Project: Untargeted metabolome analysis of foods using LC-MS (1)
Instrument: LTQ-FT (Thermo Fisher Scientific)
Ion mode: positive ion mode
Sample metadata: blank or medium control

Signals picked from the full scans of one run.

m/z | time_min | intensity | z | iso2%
359.261 | 74.31 | 5.7e3 | - | -
345.281 | 74.31 | 2.4e3 | - | -
332.279 | 74.31 | 2.4e3 | - | -
613.807 | 74.34 | 4.3e3 | - | -
690.530 | 74.34 | 4.0e3 | - | -
533.843 | 74.34 | 3.8e3 | - | -
471.245 | 74.34 | 3.6e3 | - | -
494.811 | 74.34 | 3.4e3 | - | -
394.596 | 74.34 | 3.2e3 | - | -
1381.028 | 74.37 | 2.5e3 | - | -
345.281 | 74.37 | 2.1e3 | - | -
297.242 | 74.40 | 4.0e3 | - | -
424.950 | 74.40 | 2.8e3 | - | -
1110.486 | 74.40 | 2.4e3 | - | -
327.271 | 74.44 | 5.1e3 | - | -
440.267 | 74.44 | 2.7e3 | - | -
422.293 | 74.53 | 3.3e3 | - | -
357.245 | 74.53 | 3.0e3 | - | -
360.274 | 74.53 | 2.2e3 | - | -
426.288 | 74.57 | 5.4e3 | - | -
378.248 | 74.57 | 4.1e3 | - | -
963.528 | 74.57 | 2.5e3 | - | -
283.096 | 74.57 | 2.2e3 | - | -
505.164 | 74.60 | 2.8e3 | - | -
387.219 | 74.60 | 2.4e3 | - | -
266.232 | 74.60 | 2.2e3 | - | -
342.253 | 74.60 | 2.2e3 | - | -
562.656 | 74.60 | 2.1e3 | - | -
613.827 | 74.63 | 4.6e3 | - | -
789.194 | 74.63 | 3.0e3 | - | -
552.444 | 74.63 | 2.9e3 | - | -
355.230 | 74.67 | 4.2e3 | - | -
564.274 | 74.67 | 2.6e3 | - | -
266.232 | 74.67 | 2.3e3 | - | -
311.221 | 74.70 | 5.8e3 | 1 | -
327.271 | 74.70 | 5.2e3 | - | -
373.240 | 74.70 | 5.0e3 | - | -
394.606 | 74.70 | 2.4e3 | - | -
378.284 | 74.74 | 3.7e3 | - | -
376.287 | 74.74 | 3.1e3 | - | -
327.271 | 74.80 | 5.5e3 | - | -
297.242 | 74.80 | 4.8e3 | - | -
378.285 | 74.84 | 4.1e3 | - | -
365.272 | 74.84 | 3.1e3 | - | -
360.274 | 74.87 | 3.7e3 | - | -
279.159 | 74.87 | 2.3e3 | - | -
424.956 | 74.87 | 2.2e3 | - | -
249.206 | 74.91 | 4.2e3 | - | -
360.238 | 74.91 | 3.0e3 | - | -
345.282 | 74.91 | 2.3e3 | - | -
311.221 | 74.94 | 5.2e3 | - | -
376.287 | 74.94 | 3.8e3 | - | -
362.254 | 74.94 | 2.4e3 | - | -
789.206 | 74.94 | 2.3e3 | - | -
332.279 | 74.94 | 2.3e3 | - | -
373.240 | 74.97 | 5.8e3 | - | -
613.826 | 74.97 | 4.2e3 | - | -
1381.052 | 74.97 | 3.2e3 | - | -
392.287 | 74.97 | 2.8e3 | - | -
426.288 | 75.00 | 5.0e3 | - | -
690.554 | 75.00 | 4.4e3 | - | -
1104.858 | 75.00 | 2.3e3 | - | -
690.566 | 75.04 | 4.1e3 | - | -
613.838 | 75.04 | 3.8e3 | - | -
424.969 | 75.04 | 2.6e3 | - | -
440.267 | 75.07 | 3.8e3 | - | -
552.446 | 75.07 | 3.0e3 | - | -
327.216 | 75.07 | 2.7e3 | - | -
365.272 | 75.07 | 2.3e3 | - | -
638.063 | 75.07 | 2.2e3 | - | -
376.287 | 75.11 | 3.9e3 | - | -
394.605 | 75.11 | 2.8e3 | - | -
266.232 | 75.11 | 2.2e3 | - | -
198.185 | 75.11 | 2.2e3 | - | -
394.298 | 75.14 | 3.4e3 | - | -
460.372 | 75.14 | 2.6e3 | - | -
413.233 | 75.14 | 2.3e3 | - | -
297.242 | 75.18 | 4.9e3 | - | -
613.808 | 75.18 | 2.9e3 | - | -
451.067 | 75.18 | 2.4e3 | - | -
1221.991 | 75.18 | 2.1e3 | - | -
535.838 | 75.21 | 5.7e3 | - | -
249.206 | 75.21 | 3.6e3 | - | -
378.285 | 75.21 | 3.5e3 | - | -
257.193 | 75.21 | 2.7e3 | - | -
325.210 | 75.25 | 3.0e3 | - | -
373.240 | 75.28 | 5.4e3 | 1 | -
283.263 | 75.28 | 2.3e3 | - | -
613.844 | 75.31 | 3.8e3 | - | -
424.972 | 75.31 | 2.6e3 | - | -
297.242 | 75.38 | 3.9e3 | - | -
311.221 | 75.42 | 5.3e3 | - | -
963.529 | 75.42 | 2.6e3 | - | -
690.594 | 75.49 | 3.5e3 | - | -
279.159 | 75.49 | 2.3e3 | - | -
448.258 | 75.49 | 2.3e3 | - | -
313.237 | 75.49 | 2.2e3 | - | -
613.868 | 75.52 | 3.6e3 | - | -
552.483 | 75.52 | 2.6e3 | - | -
332.279 | 75.56 | 2.9e3 | - | -
